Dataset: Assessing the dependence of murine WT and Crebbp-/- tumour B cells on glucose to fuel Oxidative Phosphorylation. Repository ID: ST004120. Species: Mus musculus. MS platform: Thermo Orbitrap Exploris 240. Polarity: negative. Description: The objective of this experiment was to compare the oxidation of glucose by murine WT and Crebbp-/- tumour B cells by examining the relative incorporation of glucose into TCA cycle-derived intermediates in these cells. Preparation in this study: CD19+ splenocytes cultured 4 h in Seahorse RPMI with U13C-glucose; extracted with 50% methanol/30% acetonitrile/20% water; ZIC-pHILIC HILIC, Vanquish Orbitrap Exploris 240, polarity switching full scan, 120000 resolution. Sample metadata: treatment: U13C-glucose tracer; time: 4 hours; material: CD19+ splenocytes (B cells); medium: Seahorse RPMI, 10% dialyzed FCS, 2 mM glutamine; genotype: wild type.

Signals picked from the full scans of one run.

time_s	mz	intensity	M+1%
1161	167.054	3.1e4	-
1162	183.082	3.8e4	-
1163	195.906	2.3e5	-
1163	272.883	2.0e5	-
1163	192.911	7.4e4	-
1163	117.929	7.4e4	-
1163	273.883	5.0e4	-
1164	118.918	3.3e4	-
1164	208.935	3.2e4	-
1168	235.954	9.0e4	-
1173	98.949	3.0e4	-
1174	73.030	4.2e5	-
1174	106.041	1.8e5	-
1174	83.025	7.0e4	-
1174	398.873	3.8e4	-
1175	166.058	3.4e4	-
1180	165.058	8.3e4	-
1183	313.931	3.9e4	-
1184	312.972	3.1e4	-
1185	106.041	2.2e5	-
1185	83.025	7.1e4	-
1185	82.041	3.4e4	-
1185	92.025	3.3e4	-
1185	136.052	3.1e4	-
1187	358.880	6.4e4	-
1188	126.905	9.3e4	-
1192	176.010	1.4e5	-
1195	237.124	6.3e5	-
1195	165.058	1.0e5	-
1195	411.090	4.9e4	-
1199	167.054	3.8e4	-
1201	280.903	6.7e4	-
1204	165.058	9.1e4	-
1207	336.898	1.7e5	-
1207	259.921	3.6e4	-
1207	166.059	3.0e4	-
1210	335.902	5.0e4	-
1211	569.968	3.0e4	-
1212	258.921	1.9e5	-
1212	275.935	7.6e4	-
1215	257.925	5.4e4	-
1217	167.054	3.5e4	-
1223	379.909	3.4e4	-
1224	106.041	1.7e5	-
1224	91.030	4.0e4	-
1224	149.072	3.3e4	-
1225	167.053	3.0e4	-
1226	440.872	5.5e4	-
1227	76.988	3.9e4	-
1229	165.058	9.6e4	-
1230	402.887	3.1e4	-
1231	471.009	3.0e4	-
1233	337.898	3.8e4	-
1234	106.041	1.7e5	-
1234	380.905	6.6e4	-
1235	299.913	3.6e4	-
1236	163.988	3.2e4	-
1236	340.203	3.1e4	-
1241	141.021	3.4e4	-
1243	436.038	3.1e4	-
1244	242.961	5.8e4	-
1244	214.189	3.2e4	-
1246	278.928	4.1e4	-
1248	169.098	5.9e5	-
1248	302.928	5.3e4	-
1249	242.176	3.4e4	-
1250	164.984	4.7e4	-
1251	165.058	9.9e4	19
1252	169.098	6.2e5	-
1253	241.965	3.1e4	-
1256	166.051	7.7e4	-
1258	165.058	1.0e5	-
1260	106.041	2.0e5	-
1261	165.058	8.4e4	-
1261	116.035	3.2e4	-
1262	166.059	3.1e4	-
1267	165.058	1.0e5	16
1268	277.931	5.6e4	-
1277	116.035	3.4e4	-
1279	313.286	5.5e4	-
1279	73.030	4.8e5	-
1285	166.051	3.4e4	-
1287	166.050	3.4e4	-
1294	116.035	3.0e4	-
1295	106.041	1.4e5	-
1296	166.059	3.5e4	-
1299	255.160	3.4e4	-
1300	366.035	3.6e4	-
1301	165.058	1.1e5	-
1307	211.098	3.0e4	-
1310	167.054	4.9e4	-
1317	165.058	1.0e5	-
1319	116.035	3.4e4	-
1327	165.058	1.0e5	-
1337	165.058	1.0e5	-
1339	166.050	3.8e4	-
1344	165.058	1.1e5	-
1348	106.041	1.7e5	-
1350	83.025	5.6e4	-
1354	76.988	3.4e4	-
1362	165.058	1.1e5	19
1375	166.051	4.6e4	-
